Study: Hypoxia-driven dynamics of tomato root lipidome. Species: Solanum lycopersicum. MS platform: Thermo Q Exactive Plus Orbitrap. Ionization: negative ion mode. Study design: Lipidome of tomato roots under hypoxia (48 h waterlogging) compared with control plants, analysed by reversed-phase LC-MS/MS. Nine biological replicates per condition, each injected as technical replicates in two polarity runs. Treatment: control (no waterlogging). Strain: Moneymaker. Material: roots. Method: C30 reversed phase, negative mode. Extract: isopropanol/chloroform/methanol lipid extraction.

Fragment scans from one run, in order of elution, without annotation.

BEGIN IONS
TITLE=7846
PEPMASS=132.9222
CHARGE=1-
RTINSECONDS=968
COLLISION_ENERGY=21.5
132.922 20
116.919 4
115.919 100
100.932 6
END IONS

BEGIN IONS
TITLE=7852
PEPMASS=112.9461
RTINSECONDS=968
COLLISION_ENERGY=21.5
70.331 1
68.994 100
END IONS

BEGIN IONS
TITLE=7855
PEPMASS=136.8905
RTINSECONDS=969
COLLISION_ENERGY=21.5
136.891 100
93.045 9
93.033 19
71.029 10
71.025 16
57.937 4
END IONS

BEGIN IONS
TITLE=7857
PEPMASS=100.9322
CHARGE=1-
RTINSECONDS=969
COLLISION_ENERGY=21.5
100.932 100
71.021 3
70.927 1
END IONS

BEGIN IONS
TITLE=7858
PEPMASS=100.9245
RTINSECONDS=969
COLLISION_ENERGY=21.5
101.023 1
100.932 100
100.925 34
99.924 36
END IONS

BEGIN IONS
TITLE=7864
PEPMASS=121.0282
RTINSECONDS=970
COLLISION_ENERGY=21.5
121.028 100
111.151 4
75.261 3
70.215 25
68.354 3
56.875 3
56.760 3
END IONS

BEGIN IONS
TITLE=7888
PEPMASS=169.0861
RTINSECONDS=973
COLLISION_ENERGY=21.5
169.086 44
154.999 6
142.915 6
125.096 100
97.065 7
97.034 7
71.049 11
70.026 62
END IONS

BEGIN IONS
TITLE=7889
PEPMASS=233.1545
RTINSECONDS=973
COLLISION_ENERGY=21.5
233.154 100
188.942 3
133.122 2
119.862 2
110.858 2
92.011 2
71.030 5
71.026 8
71.019 2
END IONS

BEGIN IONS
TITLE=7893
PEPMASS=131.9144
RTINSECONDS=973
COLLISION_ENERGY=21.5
123.511 1
115.919 100
100.932 6
99.924 8
88.560 1
71.487 1
70.760 2
70.756 6
53.645 1
END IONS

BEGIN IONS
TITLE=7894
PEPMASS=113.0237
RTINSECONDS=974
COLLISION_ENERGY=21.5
70.092 1
68.994 100
END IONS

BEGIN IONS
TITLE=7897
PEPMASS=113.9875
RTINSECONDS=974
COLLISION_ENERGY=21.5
113.988 20
107.912 2
97.930 14
69.998 95
68.994 100
59.049 3
END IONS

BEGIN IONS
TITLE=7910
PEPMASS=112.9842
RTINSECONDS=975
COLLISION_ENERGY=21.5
112.984 10
70.881 1
68.994 100
59.049 1
END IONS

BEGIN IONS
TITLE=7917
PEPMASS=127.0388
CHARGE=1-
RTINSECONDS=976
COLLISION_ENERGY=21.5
101.039 32
83.887 30
83.049 71
72.890 37
71.030 73
71.027 100
71.022 48
END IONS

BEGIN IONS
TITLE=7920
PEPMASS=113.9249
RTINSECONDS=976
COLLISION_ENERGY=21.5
113.925 100
97.930 10
82.116 2
69.998 83
68.994 94
59.049 4
END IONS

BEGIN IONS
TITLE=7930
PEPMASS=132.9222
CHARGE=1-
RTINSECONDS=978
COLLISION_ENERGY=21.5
132.922 20
116.920 5
115.919 100
100.932 6
END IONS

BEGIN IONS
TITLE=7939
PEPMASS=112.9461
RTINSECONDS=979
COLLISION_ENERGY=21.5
68.994 100
59.049 1
END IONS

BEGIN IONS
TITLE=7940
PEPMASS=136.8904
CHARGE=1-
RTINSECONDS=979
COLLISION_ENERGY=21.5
136.891 100
93.044 7
93.033 11
69.900 31
END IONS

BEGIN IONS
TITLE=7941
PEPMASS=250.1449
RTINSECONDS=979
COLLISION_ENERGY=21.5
250.145 100
203.213 4
134.986 6
95.113 4
71.029 11
71.025 13
END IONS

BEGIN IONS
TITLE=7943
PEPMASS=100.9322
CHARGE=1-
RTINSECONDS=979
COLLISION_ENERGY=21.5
100.932 100
71.022 1
71.018 3
END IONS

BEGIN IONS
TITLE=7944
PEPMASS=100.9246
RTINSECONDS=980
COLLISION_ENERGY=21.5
100.925 100
70.897 2
END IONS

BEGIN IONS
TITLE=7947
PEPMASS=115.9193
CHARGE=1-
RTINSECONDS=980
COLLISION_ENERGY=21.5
115.919 100
99.924 10
END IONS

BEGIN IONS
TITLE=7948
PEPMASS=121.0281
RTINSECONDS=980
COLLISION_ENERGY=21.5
121.028 100
101.044 4
71.029 7
71.026 12
71.020 3
END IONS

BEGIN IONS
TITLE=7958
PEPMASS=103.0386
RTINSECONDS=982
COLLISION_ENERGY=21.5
103.039 26
100.925 38
78.088 10
59.049 25
57.033 100
END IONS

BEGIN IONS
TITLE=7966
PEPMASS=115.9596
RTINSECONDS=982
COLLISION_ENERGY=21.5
99.924 100
END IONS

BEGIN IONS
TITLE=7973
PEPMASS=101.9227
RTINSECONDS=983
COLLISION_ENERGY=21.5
101.923 70
99.924 100
END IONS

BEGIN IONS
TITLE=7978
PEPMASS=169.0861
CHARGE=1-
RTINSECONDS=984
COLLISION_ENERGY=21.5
169.086 34
142.962 6
125.096 100
77.031 5
71.048 8
END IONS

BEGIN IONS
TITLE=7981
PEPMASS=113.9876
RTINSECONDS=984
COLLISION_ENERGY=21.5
113.987 15
97.930 17
69.998 86
68.994 100
END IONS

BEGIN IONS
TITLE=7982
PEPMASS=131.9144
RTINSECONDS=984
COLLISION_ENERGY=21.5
115.919 100
100.932 6
99.924 11
70.094 11
64.009 1
57.956 1
END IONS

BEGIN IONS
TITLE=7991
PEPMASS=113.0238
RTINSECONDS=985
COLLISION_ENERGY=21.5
70.394 1
68.994 100
59.049 1
END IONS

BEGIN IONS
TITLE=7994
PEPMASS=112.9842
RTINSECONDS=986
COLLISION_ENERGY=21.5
112.984 11
68.994 100
END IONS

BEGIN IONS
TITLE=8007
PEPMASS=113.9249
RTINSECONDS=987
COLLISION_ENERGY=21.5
113.925 100
97.930 13
69.998 69
68.994 75
59.049 2
END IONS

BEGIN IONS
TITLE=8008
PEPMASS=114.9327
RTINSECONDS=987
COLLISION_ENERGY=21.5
114.933 100
99.924 67
97.930 11
71.013 2
68.994 26
53.035 2
END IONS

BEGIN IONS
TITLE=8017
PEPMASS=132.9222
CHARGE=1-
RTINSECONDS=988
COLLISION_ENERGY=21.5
132.922 20
116.920 4
115.919 100
100.932 7
END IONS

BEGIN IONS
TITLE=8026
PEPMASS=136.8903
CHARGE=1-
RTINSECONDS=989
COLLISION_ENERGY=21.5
136.890 100
119.036 3
118.064 3
109.097 3
93.044 10
93.033 16
END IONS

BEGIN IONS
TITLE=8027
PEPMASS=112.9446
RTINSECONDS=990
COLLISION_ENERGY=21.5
68.994 100
59.049 1
END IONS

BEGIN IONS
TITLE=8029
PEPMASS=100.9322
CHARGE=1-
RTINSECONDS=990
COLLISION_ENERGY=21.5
100.932 100
71.019 3
END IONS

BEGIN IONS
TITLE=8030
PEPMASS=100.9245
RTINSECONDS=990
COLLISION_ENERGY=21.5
100.966 3
100.959 1
100.932 100
100.925 32
100.902 1
100.896 1
99.924 33
END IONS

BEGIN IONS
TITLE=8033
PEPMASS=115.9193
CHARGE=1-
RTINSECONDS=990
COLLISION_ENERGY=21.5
115.919 100
99.924 11
END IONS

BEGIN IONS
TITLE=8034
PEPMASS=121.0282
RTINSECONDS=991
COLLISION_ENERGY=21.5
121.028 100
96.013 3
83.032 3
69.902 8
69.898 26
63.079 3
END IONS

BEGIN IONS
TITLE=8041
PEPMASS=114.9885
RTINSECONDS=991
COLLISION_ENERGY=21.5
114.989 3
99.924 100
97.930 10
68.994 26
END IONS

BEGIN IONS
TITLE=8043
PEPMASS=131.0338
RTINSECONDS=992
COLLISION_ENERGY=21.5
131.034 13
113.925 100
99.924 51
87.044 29
73.959 6
END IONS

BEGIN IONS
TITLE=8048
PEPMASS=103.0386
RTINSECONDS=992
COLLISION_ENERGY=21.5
103.039 42
100.924 38
86.062 12
59.049 26
57.033 100
END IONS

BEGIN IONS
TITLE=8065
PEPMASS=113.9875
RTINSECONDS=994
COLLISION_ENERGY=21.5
113.988 19
110.847 2
97.930 10
69.998 86
68.994 100
END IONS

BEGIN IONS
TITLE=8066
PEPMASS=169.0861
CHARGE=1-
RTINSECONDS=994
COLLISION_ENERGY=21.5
169.086 38
125.096 100
125.060 6
71.049 11
70.027 41
70.023 13
END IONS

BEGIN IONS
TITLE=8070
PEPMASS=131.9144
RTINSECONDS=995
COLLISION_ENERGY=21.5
115.919 100
100.932 4
99.924 13
70.095 8
END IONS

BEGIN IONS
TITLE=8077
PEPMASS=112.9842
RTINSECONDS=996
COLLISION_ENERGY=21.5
112.984 11
68.994 100
END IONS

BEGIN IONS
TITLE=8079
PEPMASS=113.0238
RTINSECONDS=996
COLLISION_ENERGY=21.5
68.994 100
59.049 1
END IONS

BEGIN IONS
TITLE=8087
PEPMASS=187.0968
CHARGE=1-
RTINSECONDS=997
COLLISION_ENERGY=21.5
187.097 100
159.893 23
158.892 22
143.898 15
142.897 16
125.096 45
115.919 4
113.925 5
99.924 7
END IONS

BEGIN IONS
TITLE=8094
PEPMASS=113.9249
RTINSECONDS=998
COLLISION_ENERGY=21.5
113.925 100
97.930 9
69.998 68
68.994 80
59.049 2
57.033 2
END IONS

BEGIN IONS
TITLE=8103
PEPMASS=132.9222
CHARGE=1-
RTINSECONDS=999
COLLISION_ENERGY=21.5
132.922 22
116.920 5
115.919 100
100.932 6
END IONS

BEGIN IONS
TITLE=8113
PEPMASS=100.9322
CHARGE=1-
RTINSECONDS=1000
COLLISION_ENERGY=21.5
100.932 100
83.929 1
END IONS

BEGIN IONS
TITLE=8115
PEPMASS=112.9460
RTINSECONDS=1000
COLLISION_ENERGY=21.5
70.370 1
68.994 100
END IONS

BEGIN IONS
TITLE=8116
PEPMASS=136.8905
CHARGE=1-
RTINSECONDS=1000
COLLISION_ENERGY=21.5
136.890 100
116.044 4
93.044 11
93.033 23
80.869 3
53.998 3
END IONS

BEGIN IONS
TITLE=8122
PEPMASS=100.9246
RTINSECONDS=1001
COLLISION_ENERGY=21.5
100.966 1
100.958 1
100.932 100
100.925 34
100.903 2
100.895 1
99.924 34
END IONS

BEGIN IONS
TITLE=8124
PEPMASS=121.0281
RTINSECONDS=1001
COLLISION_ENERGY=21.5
121.028 100
71.029 7
71.025 15
71.018 4
END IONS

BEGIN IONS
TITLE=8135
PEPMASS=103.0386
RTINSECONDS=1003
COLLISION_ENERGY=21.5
103.039 28
100.924 42
99.924 17
59.049 21
57.033 100
END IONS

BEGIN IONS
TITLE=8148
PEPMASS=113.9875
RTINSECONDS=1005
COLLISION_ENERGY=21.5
113.988 18
97.930 15
71.893 2
69.998 84
69.910 8
69.906 14
68.994 100
59.049 3
END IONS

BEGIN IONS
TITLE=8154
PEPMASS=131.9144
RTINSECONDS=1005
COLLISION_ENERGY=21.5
115.919 100
100.932 6
99.924 12
78.963 1
END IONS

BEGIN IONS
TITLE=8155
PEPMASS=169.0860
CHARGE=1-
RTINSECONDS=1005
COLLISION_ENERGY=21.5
169.086 28
125.096 100
97.064 7
92.890 6
71.049 11
54.927 5
END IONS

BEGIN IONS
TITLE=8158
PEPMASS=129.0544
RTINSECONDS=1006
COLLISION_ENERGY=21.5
129.055 21
99.924 36
90.859 13
85.028 25
69.902 28
69.898 100
END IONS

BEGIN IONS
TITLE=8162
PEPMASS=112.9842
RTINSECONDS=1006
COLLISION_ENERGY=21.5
112.984 10
68.994 100
END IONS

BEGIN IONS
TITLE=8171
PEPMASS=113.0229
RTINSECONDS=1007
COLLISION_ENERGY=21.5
68.994 100
59.049 1
END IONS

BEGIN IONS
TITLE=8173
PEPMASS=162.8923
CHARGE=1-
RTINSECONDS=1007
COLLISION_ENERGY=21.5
162.892 100
119.049 5
118.991 9
118.923 7
89.041 4
84.033 3
52.995 3
52.018 3
END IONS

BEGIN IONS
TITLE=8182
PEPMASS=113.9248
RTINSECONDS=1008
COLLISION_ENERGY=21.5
113.925 100
97.930 9
69.998 87
68.994 96
59.049 2
57.965 2
END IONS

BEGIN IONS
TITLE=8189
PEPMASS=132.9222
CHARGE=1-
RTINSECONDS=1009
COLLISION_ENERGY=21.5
132.922 20
116.920 3
115.919 100
100.932 5
END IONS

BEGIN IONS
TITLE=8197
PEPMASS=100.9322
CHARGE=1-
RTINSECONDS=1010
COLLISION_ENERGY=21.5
100.932 100
82.867 1
70.076 6
58.982 1
END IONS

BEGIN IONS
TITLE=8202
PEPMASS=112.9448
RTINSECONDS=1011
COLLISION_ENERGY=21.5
68.994 100
59.049 1
END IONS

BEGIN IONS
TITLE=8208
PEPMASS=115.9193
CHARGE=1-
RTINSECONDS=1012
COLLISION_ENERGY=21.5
115.919 100
99.924 10
END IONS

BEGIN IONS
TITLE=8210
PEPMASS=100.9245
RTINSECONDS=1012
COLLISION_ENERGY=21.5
100.963 1
100.932 100
100.925 36
99.924 31
END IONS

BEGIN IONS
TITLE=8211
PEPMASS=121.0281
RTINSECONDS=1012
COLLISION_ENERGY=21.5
121.028 100
78.077 4
78.072 4
71.028 13
71.024 7
END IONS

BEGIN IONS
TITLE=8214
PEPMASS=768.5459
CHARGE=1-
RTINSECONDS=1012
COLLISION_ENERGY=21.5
768.556 4
736.392 8
648.176 3
277.218 5
158.974 100
124.159 3
115.919 47
100.932 11
100.926 3
99.866 3
END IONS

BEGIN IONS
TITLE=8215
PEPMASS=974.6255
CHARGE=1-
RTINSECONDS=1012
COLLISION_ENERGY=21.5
797.210 2
397.409 2
325.346 2
158.974 100
154.164 2
116.927 2
115.919 39
100.932 13
END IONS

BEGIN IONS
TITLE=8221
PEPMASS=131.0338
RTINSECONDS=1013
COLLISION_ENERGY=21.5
131.034 27
113.925 100
99.924 58
87.044 39
85.064 20
71.031 13
71.027 42
71.023 14
END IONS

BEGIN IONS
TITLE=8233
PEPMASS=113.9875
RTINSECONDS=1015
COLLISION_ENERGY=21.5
113.987 15
97.930 11
69.998 86
68.994 100
59.049 3
END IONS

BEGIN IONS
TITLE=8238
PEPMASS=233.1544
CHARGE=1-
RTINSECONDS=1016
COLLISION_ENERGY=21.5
233.154 100
196.908 3
194.048 3
187.132 2
119.155 2
END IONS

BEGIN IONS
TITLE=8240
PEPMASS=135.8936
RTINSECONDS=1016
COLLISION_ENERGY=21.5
135.893 100
97.266 13
78.680 4
70.063 5
67.670 4
50.898 4
END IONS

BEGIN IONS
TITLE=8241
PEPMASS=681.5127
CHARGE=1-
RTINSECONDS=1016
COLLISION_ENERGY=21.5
656.454 100
446.152 96
113.914 99
95.043 83
END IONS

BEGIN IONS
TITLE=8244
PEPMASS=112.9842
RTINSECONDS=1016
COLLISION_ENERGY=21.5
112.984 10
70.440 2
68.994 100
END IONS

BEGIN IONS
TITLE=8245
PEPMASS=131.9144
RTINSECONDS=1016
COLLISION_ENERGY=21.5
115.919 100
100.932 6
100.926 2
99.924 11
66.975 1
51.043 1
END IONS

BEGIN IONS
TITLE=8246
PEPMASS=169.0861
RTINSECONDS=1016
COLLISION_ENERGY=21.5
169.086 51
156.426 5
125.096 100
97.269 18
71.049 11
63.367 5
58.720 7
52.809 6
51.837 5
END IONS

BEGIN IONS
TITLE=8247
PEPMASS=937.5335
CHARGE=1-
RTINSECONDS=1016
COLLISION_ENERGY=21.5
937.533 100
891.530 4
673.945 3
647.600 4
637.846 3
541.207 18
315.367 3
133.839 3
81.945 3
74.047 2
END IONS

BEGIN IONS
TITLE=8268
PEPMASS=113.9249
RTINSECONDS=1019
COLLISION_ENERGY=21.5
113.925 100
97.930 10
69.998 85
68.994 93
59.049 3
END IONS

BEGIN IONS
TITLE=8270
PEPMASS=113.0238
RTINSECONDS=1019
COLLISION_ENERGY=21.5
68.994 100
59.049 1
END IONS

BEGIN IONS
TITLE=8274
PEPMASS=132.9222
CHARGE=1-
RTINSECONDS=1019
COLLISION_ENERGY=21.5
132.922 21
116.920 5
115.919 100
100.932 6
END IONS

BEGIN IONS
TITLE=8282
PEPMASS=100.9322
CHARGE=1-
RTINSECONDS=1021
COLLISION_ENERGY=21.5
100.944 16
100.932 100
100.925 37
99.924 37
END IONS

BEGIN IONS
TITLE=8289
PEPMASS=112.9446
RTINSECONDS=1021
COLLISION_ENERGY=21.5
68.994 100
59.049 1
END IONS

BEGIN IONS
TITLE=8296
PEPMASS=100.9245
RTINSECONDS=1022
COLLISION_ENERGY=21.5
100.925 100
92.080 2
END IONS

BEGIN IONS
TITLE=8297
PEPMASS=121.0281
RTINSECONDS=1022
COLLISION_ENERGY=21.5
121.028 100
63.065 4
57.919 3
END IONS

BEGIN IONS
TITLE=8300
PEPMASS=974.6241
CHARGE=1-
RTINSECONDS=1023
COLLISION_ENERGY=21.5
158.974 100
115.919 41
100.932 14
END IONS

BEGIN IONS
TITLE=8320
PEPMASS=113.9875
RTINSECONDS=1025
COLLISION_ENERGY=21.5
113.988 20
97.930 9
69.998 86
68.994 100
59.049 3
57.033 2
END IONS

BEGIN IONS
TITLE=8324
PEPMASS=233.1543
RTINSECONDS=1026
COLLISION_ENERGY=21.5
233.154 100
187.524 2
72.722 2
70.025 12
70.021 9
51.560 2
END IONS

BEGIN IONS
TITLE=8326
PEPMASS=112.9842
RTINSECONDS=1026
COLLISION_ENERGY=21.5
112.984 10
70.755 1
68.994 100
END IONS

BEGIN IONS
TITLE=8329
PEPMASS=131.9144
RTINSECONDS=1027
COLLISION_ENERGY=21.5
115.919 100
100.932 8
99.924 11
81.042 2
69.921 2
END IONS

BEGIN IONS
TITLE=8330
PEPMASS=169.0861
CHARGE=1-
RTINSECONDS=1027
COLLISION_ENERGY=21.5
169.086 33
125.096 100
71.049 12
71.028 19
71.024 23
END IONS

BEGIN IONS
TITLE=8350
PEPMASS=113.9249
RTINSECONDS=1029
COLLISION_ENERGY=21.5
113.925 88
97.930 10
69.998 88
68.994 100
59.049 3
END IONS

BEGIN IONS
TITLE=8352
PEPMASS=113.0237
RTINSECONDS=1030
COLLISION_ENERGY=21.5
68.994 100
59.049 1
END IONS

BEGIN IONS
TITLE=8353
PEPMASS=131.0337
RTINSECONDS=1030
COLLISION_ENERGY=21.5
131.033 11
126.934 9
113.925 100
99.924 49
87.044 33
58.002 9
54.085 9
END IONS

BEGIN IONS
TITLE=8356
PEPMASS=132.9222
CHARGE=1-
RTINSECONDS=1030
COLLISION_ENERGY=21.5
132.922 20
116.920 5
115.919 100
100.932 6
END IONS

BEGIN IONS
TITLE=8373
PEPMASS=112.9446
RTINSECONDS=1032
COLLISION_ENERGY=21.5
69.908 2
68.994 100
59.049 1
END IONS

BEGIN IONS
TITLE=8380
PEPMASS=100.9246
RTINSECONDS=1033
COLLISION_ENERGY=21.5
100.925 100
68.963 2
END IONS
